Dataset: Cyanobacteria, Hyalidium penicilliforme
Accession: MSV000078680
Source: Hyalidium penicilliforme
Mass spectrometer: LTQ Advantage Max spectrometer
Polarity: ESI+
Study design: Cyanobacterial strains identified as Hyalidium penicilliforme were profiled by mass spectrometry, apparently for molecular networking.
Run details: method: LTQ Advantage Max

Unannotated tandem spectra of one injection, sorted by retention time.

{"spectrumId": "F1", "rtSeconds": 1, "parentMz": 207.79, "mz_values": [105.02,109.81,121.77,148.01,151.70,152.43,162.07,165.12,172.17,176.81,180.40,184.82,188.00,189.06,189.76,190.47,191.20,202.42], "intensity_values": [224,111,91,155,863,140,209,88,106,77,220,568,83,167,1000,486,197,98]}

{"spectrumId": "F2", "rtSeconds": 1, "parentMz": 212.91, "mz_values": [81.07,82.82,94.97,99.02,110.82,112.73,129.05,137.09,140.92,149.23,152.92,162.91,170.94,177.14,181.07,184.99,195.05,200.59], "intensity_values": [91,63,116,95,89,53,61,58,47,71,123,121,56,81,95,122,1000,80]}

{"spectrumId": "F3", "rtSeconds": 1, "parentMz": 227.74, "mz_values": [87.81,110.11,115.81,157.94,169.65,172.03,177.31,184.00,186.20,186.89,189.86,191.38,201.38,204.56,205.17,209.19,210.18,223.04], "intensity_values": [253,396,257,405,276,314,371,258,391,1000,465,751,644,550,570,361,441,427]}

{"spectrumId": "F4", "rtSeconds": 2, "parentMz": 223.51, "mz_values": [80.83,93.00,94.77,96.93,106.75,110.85,120.88,123.08,135.04,140.86,149.07,164.79,167.89,177.05,182.85,200.67,205.02,205.75], "intensity_values": [92,51,94,451,90,85,56,57,89,62,103,42,34,59,24,1000,141,95]}

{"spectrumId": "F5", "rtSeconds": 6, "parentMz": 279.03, "mz_values": [148.86,204.19,204.85,235.21,251.00,255.62,273.13], "intensity_values": [210,164,1000,25,25,30,22]}

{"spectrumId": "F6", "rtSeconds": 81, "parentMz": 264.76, "mz_values": [144.84,174.13,174.96,183.34,183.97,191.48,192.37,220.13,225.38,226.13,233.56,240.47,241.62,246.14,246.80,255.62], "intensity_values": [44,43,47,377,237,40,101,34,82,24,26,25,1000,42,39,583]}

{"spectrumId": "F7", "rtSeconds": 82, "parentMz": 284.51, "mz_values": [146.52,151.99,226.53,232.52,234.96,239.34,254.57,255.82,256.65,260.60,261.74,266.38,269.86,273.65,274.52,275.36,278.12,279.46], "intensity_values": [204,209,258,334,283,393,230,277,619,568,200,234,520,482,379,1000,279,322]}

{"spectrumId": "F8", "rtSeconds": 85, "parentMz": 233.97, "mz_values": [139.86,171.98,173.97,187.97,196.07,202.06,210.73,211.89,213.72,216.03,217.00,220.45,222.38,223.42,224.85,225.66,228.71,233.62], "intensity_values": [220,552,132,80,171,35,79,41,44,118,50,36,36,49,40,85,84,1000]}

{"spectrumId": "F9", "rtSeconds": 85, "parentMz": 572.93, "mz_values": [364.94,406.76,526.06,526.86,540.04,548.14,549.01,552.86,553.69,554.40,555.20,557.63,558.52,559.38,560.82,563.07,566.73,570.18], "intensity_values": [295,200,178,1000,84,97,284,112,264,150,149,129,95,241,95,159,115,84]}

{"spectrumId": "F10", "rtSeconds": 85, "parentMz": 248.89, "mz_values": [172.69,188.89,218.93,225.68,231.03,242.51,243.30,248.76], "intensity_values": [21,102,34,1000,26,47,206,21]}

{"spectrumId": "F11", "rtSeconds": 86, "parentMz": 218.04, "mz_values": [71.89,84.80,85.87,87.94,98.07,112.87,115.85,158.04,158.92,174.96,176.02,189.70,199.92,201.03,205.62,207.59,212.71,213.57], "intensity_values": [26,36,166,173,51,54,52,29,78,65,35,70,73,1000,325,69,270,30]}

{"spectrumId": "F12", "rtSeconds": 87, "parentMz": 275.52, "mz_values": [157.88,225.78,228.99,229.85,231.00,232.99,243.35,246.62,251.73,252.68,256.61,257.63,260.70,265.98,269.10,269.72,270.60,275.21], "intensity_values": [59,50,145,36,51,36,52,177,198,128,55,1000,47,37,171,501,99,232]}

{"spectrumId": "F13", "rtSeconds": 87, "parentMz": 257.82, "mz_values": [214.11,233.84,234.67,247.59,252.37], "intensity_values": [22,243,1000,121,28]}

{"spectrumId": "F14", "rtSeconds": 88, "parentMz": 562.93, "mz_values": [304.81,346.70,364.98,365.73,406.80,490.81,501.89,516.15,521.99,526.69,530.02,533.86,539.04,543.26,544.30,545.64,546.29,553.61], "intensity_values": [92,44,786,43,483,57,68,41,33,1000,37,51,53,54,172,45,39,37]}

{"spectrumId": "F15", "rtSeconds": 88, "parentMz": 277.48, "mz_values": [186.70,216.96,218.80,234.62,248.57,250.81,253.79,254.67,257.70,258.92,259.92,263.26,268.21,269.11,269.92,271.39,272.54,275.41], "intensity_values": [126,159,650,231,130,100,507,241,1000,761,533,130,224,126,120,694,226,140]}

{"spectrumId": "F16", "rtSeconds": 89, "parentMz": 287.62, "mz_values": [175.01,226.16,227.41,243.00,257.95,258.76,259.68,260.83,264.01,264.67,266.67,268.97,270.04,271.13,274.79,277.78,281.15,282.31], "intensity_values": [213,146,180,143,247,1000,415,208,198,416,153,262,309,300,194,270,216,525]}

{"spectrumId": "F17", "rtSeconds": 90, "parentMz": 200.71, "mz_values": [104.85,113.90,140.12,157.01,159.85,169.22,172.14,176.92,177.78,184.10,186.07,189.03,189.71,190.56,191.39,195.93,197.65,200.76], "intensity_values": [126,598,136,1000,151,133,348,249,153,206,277,445,312,466,184,126,275,363]}

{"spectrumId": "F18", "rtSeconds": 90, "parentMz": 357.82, "mz_values": [242.11,254.05,255.23,294.07,297.89,310.73,311.96,328.57,329.76,334.59,335.40,337.07,339.09,340.06,344.33,348.92,351.66,352.32], "intensity_values": [90,1000,164,93,262,167,174,120,249,741,123,91,339,326,96,113,240,255]}

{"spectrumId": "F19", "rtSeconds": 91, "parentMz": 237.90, "mz_values": [214.66,223.65,231.59,232.45], "intensity_values": [164,1000,40,179]}

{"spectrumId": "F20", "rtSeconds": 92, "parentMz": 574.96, "mz_values": [494.52,497.39,511.77,516.11,526.91,527.74,529.03,539.03,542.83,546.78,550.30,551.13,551.78,552.42,555.62,556.47,557.39,559.41], "intensity_values": [260,278,301,346,277,379,348,451,291,253,393,251,256,398,336,1000,357,335]}

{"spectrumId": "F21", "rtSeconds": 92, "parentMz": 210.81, "mz_values": [142.95,144.98,152.35,162.82,165.02,168.79,172.54,174.51,181.17,182.76,187.67,192.85,200.57,202.50,204.22,205.22,205.98,210.67], "intensity_values": [119,71,70,254,133,134,348,239,68,208,151,869,264,248,116,140,158,1000]}

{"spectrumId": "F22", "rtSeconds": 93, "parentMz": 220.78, "mz_values": [148.33,156.99,160.89,172.66,174.75,178.49,189.14,191.00,192.81,197.69,202.85,206.62,210.20,210.91,214.88,215.55,218.70,220.79], "intensity_values": [694,604,453,280,492,676,205,229,664,392,1000,283,230,607,215,515,432,605]}

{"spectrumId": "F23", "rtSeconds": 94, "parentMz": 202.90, "mz_values": [59.78,85.86,115.86,128.80,131.96,142.92,146.58,156.96,160.59,174.74,178.19,178.99,179.78,184.80,190.76,192.48,193.94,202.58], "intensity_values": [28,1000,104,57,281,27,145,242,123,392,27,30,51,380,56,154,43,140]}

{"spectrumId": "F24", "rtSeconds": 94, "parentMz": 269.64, "mz_values": [193.88,209.73,211.41,236.85,245.58,246.67,249.57,251.03,252.06,254.66,255.63,257.41,258.44,259.96,260.89,262.19,263.59,264.52], "intensity_values": [155,207,137,167,512,1000,158,379,192,600,276,101,105,275,235,234,492,907]}

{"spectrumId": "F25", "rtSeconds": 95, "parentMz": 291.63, "mz_values": [159.02,185.89,203.67,213.78,230.03,230.96,232.08,233.44,262.38,267.59,268.64,273.07,276.00,276.99,280.77,282.38,285.33,286.55], "intensity_values": [27,34,63,33,60,66,209,37,30,164,1000,62,327,56,33,29,74,89]}

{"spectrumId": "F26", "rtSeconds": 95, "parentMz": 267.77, "mz_values": [135.94,208.08,209.77,219.60,232.17,236.02,243.77,244.71,247.78,249.81,253.13,253.88,255.86,261.93,262.59,263.89,267.42,268.04], "intensity_values": [640,39,77,36,93,39,66,771,87,204,63,40,59,258,1000,39,52,38]}

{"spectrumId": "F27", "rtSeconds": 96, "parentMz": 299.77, "mz_values": [203.10,203.78,221.15,221.78,223.79,238.96,239.77,241.20,257.48,258.66,275.93,276.80,280.90,281.63,284.96,293.55,294.52,297.00], "intensity_values": [127,175,129,1000,982,282,403,337,159,86,98,575,117,368,273,118,268,131]}

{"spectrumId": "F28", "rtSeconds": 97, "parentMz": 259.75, "mz_values": [128.96,146.99,200.04,216.06,230.89,235.85,236.77,241.10,241.99,243.06,245.59,247.97,248.71,249.57,250.67,254.50,256.39,259.76], "intensity_values": [195,748,81,87,100,278,1000,114,290,222,402,82,121,158,81,242,108,99]}

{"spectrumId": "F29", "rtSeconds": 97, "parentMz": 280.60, "mz_values": [166.99,216.23,218.61,219.92,220.88,233.97,256.83,257.66,258.72,259.74,262.05,263.01,266.65,269.89,271.81,274.33,275.56,280.69], "intensity_values": [195,207,449,508,241,332,360,606,389,336,412,495,513,221,514,350,1000,218]}

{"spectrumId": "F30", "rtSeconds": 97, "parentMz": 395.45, "mz_values": [316.95,330.78,334.43,335.36,348.87,352.20,366.77,370.83,371.77,372.52,374.65,376.38,377.04,384.00,386.40,389.26,390.19,395.18], "intensity_values": [233,229,960,518,636,463,328,271,407,402,254,336,735,197,456,521,1000,728]}

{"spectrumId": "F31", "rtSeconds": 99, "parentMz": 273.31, "mz_values": [83.89,126.00,127.93,144.04,212.61,227.10,228.04,249.68,255.01,258.65,267.44], "intensity_values": [24,34,63,25,47,1000,122,59,34,203,28]}

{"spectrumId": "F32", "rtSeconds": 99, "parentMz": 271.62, "mz_values": [190.89,210.92,211.75,221.03,232.43,240.04,242.68,243.50,247.15,248.41,253.99,255.17,256.55,257.72,261.96,263.12,265.82,266.47], "intensity_values": [433,278,277,194,352,276,199,261,229,1000,443,199,309,763,366,236,258,901]}

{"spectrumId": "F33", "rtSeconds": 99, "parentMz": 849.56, "mz_values": [605.27,771.97,777.39,779.02,782.00,788.94,789.86,794.78,795.49,802.53,804.06,812.26,816.43,819.45,821.52,830.99,831.63], "intensity_values": [380,93,258,419,283,322,254,880,440,192,404,843,933,797,710,886,1000]}

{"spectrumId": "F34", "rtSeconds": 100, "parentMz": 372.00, "mz_values": [276.05,291.25,293.27,311.57,313.04,335.67,339.97,341.78,343.59,348.67,353.15,353.79,357.86,362.85,365.44,366.40,369.33,370.39], "intensity_values": [263,137,103,182,82,99,90,149,151,1000,173,125,134,281,111,680,77,76]}

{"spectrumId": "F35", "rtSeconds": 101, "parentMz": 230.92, "mz_values": [85.88,125.84,146.59,171.87,172.53,174.49,176.69,194.58,202.78,207.66,210.66,212.88,216.14,216.80,219.94,220.62,225.57,230.77], "intensity_values": [314,244,438,295,432,156,170,156,1000,219,182,632,819,848,270,675,344,287]}

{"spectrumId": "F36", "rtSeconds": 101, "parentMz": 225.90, "mz_values": [128.95,164.59,165.67,166.88,182.25,183.88,193.67,202.86,207.80,208.73,211.59,213.49,215.67,220.21,220.84,225.77], "intensity_values": [24,61,270,155,46,171,60,40,105,103,753,66,28,123,1000,162]}

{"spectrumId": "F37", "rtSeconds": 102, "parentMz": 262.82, "mz_values": [115.90,119.98,189.03,202.74,204.52,216.92,220.63,230.96,232.92,234.20,234.86,239.18,239.79,245.02,248.13,248.83,252.36,262.74], "intensity_values": [622,165,162,303,198,186,199,406,173,160,1000,167,522,491,192,286,293,244]}

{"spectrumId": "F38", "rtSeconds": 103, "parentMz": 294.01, "mz_values": [129.04,146.90,233.65,234.68,258.44,261.33,266.34,270.62,271.68,275.20,276.05,277.00,278.90,279.57,284.30,285.13,288.10,288.75], "intensity_values": [44,29,33,28,49,49,32,1000,54,64,123,74,25,37,41,72,35,25]}

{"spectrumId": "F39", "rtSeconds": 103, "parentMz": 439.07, "mz_values": [259.02,374.60,393.01,409.92,410.58], "intensity_values": [40,28,107,310,1000]}

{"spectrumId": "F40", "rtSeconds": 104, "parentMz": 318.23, "mz_values": [147.94,184.87,198.87,200.98,212.86,224.80,228.85,232.75,257.72,258.85,289.61,290.64,294.83,299.94,301.09,303.66,308.83,312.45], "intensity_values": [397,340,373,175,1000,156,283,155,303,211,383,150,307,747,162,308,163,162]}

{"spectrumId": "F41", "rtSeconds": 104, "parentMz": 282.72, "mz_values": [135.88,136.93,222.32,222.96,250.20,251.11,254.71,258.50,259.77,261.82,264.15,265.14,267.31,268.76,272.28,277.49,281.15,282.96], "intensity_values": [277,177,288,164,546,258,190,186,1000,130,385,247,165,427,332,386,159,167]}

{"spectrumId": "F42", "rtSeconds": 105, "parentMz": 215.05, "mz_values": [115.93,136.94,140.92,141.89,143.06,154.63,168.90,172.50,186.69,193.70,196.79,200.82,204.52,205.65,208.65,209.69,210.72,214.73], "intensity_values": [247,35,60,73,66,780,98,1000,104,35,104,80,67,55,120,750,122,117]}

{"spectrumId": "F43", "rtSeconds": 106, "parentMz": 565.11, "mz_values": [346.94,364.97,366.93,406.91,408.87,492.53,504.51,507.80,509.72,518.90,526.16,526.85,528.76,536.65,545.42,546.36,555.97,562.06], "intensity_values": [70,1000,422,547,236,63,62,75,62,87,221,890,603,121,112,240,89,97]}

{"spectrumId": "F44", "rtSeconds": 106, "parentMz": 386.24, "mz_values": [326.98,330.14,340.88,342.05,344.31,345.04,354.66,356.37,367.40,368.22,369.01,371.61,375.54,376.57,377.41,380.29,383.28,386.49], "intensity_values": [435,211,213,201,189,139,177,200,603,315,355,223,231,1000,247,281,448,302]}

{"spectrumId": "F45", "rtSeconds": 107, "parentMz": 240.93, "mz_values": [83.90,127.96,143.91,162.86,164.81,180.09,180.98,195.93,205.00,213.02,216.87,217.79,220.85,222.91,226.64,230.70,235.53,240.58], "intensity_values": [170,224,142,155,200,99,65,713,75,84,79,131,90,527,1000,156,73,249]}

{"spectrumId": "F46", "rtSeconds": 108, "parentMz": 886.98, "mz_values": [576.24,628.86,740.88,767.17,779.78,807.27,830.12,839.41,841.16,842.74,846.48,851.08,857.66,861.31,868.79,869.49,879.63,880.88], "intensity_values": [230,269,662,1000,79,184,133,625,998,388,229,311,89,298,102,561,714,203]}

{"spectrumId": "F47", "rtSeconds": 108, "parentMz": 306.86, "mz_values": [164.06,174.90,246.77,252.67,263.15,264.28,278.71,283.39,284.23,285.01,288.45,289.28,292.67,294.79,297.36,298.15,301.56,306.56], "intensity_values": [563,551,442,954,266,411,914,434,647,396,729,404,1000,307,840,837,604,764]}

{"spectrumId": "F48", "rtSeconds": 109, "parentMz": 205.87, "mz_values": [127.73,164.81,177.93,180.47,182.71,187.96,191.68,195.80,200.67,205.80], "intensity_values": [51,44,29,30,103,32,34,68,1000,22]}

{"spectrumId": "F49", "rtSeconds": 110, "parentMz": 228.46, "mz_values": [115.94,141.83,167.00,167.84,182.00,183.12,184.26,185.96,191.82,192.97,210.15,211.04,212.09,213.58,214.77,217.85,218.75,222.65], "intensity_values": [71,217,137,106,192,71,80,99,63,175,259,568,73,1000,566,81,130,105]}

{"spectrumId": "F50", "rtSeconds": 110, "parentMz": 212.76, "mz_values": [115.88,119.03,153.14,174.83,184.36,184.96,186.48,188.78,192.53,194.39,195.06,198.30,200.64,201.99,202.64,204.67,207.58,212.83], "intensity_values": [141,100,104,107,244,512,188,189,104,198,375,286,1000,130,350,145,684,940]}

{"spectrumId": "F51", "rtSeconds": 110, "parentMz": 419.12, "mz_values": [199.10,202.98,220.97,299.94,357.16,382.56,383.22,400.46,401.07], "intensity_values": [21,107,367,137,28,33,149,75,1000]}

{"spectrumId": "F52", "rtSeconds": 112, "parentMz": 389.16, "mz_values": [158.97,176.86,185.00,205.04,212.88,219.01,241.98,276.09,283.91,299.79,314.12,366.23,370.32,371.08,377.35,380.22,381.13,386.09], "intensity_values": [32,242,174,49,1000,66,69,57,596,62,54,44,60,607,34,96,35,40]}

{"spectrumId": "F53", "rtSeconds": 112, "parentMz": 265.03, "mz_values": [156.83,165.91,174.74,183.24,183.88,184.93,192.50,204.79,218.89,225.98,233.47,236.74,241.59,242.75,246.32,246.95,255.36,256.05], "intensity_values": [60,132,85,186,283,103,70,58,119,67,81,58,1000,72,66,310,200,368]}

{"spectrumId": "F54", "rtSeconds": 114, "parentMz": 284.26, "mz_values": [151.89,168.88,172.90,225.09,226.41,235.10,238.48,239.21,251.80,260.62,261.91,266.15,269.54,274.00,275.25,276.27,277.51,278.25], "intensity_values": [54,47,208,44,85,55,32,192,44,1000,132,107,552,46,359,58,55,153]}

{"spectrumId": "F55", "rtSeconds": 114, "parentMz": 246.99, "mz_values": [85.79,117.83,200.89,218.69,223.62,228.92,230.01,232.63,241.23,246.78], "intensity_values": [26,156,55,151,1000,85,54,141,276,42]}

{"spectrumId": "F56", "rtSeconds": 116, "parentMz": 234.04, "mz_values": [104.92,172.03,173.94,188.02,196.10,201.99,205.81,211.38,212.24,213.08,216.05,218.28,219.26,220.29,224.77,225.61,228.22,233.68], "intensity_values": [439,837,354,681,378,286,347,553,538,356,999,298,906,486,257,873,553,1000]}

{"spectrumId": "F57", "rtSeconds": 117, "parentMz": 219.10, "mz_values": [85.82,131.91,142.73,146.69,154.98,158.83,172.88,176.72,190.65,200.91,202.08,203.04,204.58,205.38,206.91,208.58,209.69,213.58], "intensity_values": [58,529,53,81,33,67,991,173,190,1000,191,40,35,31,41,58,36,42]}

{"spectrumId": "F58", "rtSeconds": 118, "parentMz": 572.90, "mz_values": [365.03,375.23,426.11,526.92,529.32,537.14,539.93,540.63,543.81,548.55,549.68,550.44,554.15,554.95,560.22,561.07,563.59,564.53], "intensity_values": [369,191,335,661,661,388,214,183,241,333,297,204,1000,529,358,320,401,250]}

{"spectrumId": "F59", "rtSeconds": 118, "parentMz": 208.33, "mz_values": [102.87,106.96,130.88,148.17,148.94,171.31,172.76,182.77,184.85,186.77,190.26,190.92,196.39,200.78,202.13,202.76,203.85,205.30], "intensity_values": [152,77,1000,165,427,35,41,48,122,39,84,80,66,46,198,513,76,34]}

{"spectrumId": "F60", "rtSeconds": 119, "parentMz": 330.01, "mz_values": [119.89,183.00,199.07,210.88,216.99,243.09,248.58,272.15,285.88,294.02,306.57,307.92,309.16,311.36,312.12,315.49,320.68,323.94], "intensity_values": [70,94,82,558,406,84,58,49,71,53,125,62,88,108,1000,52,259,81]}
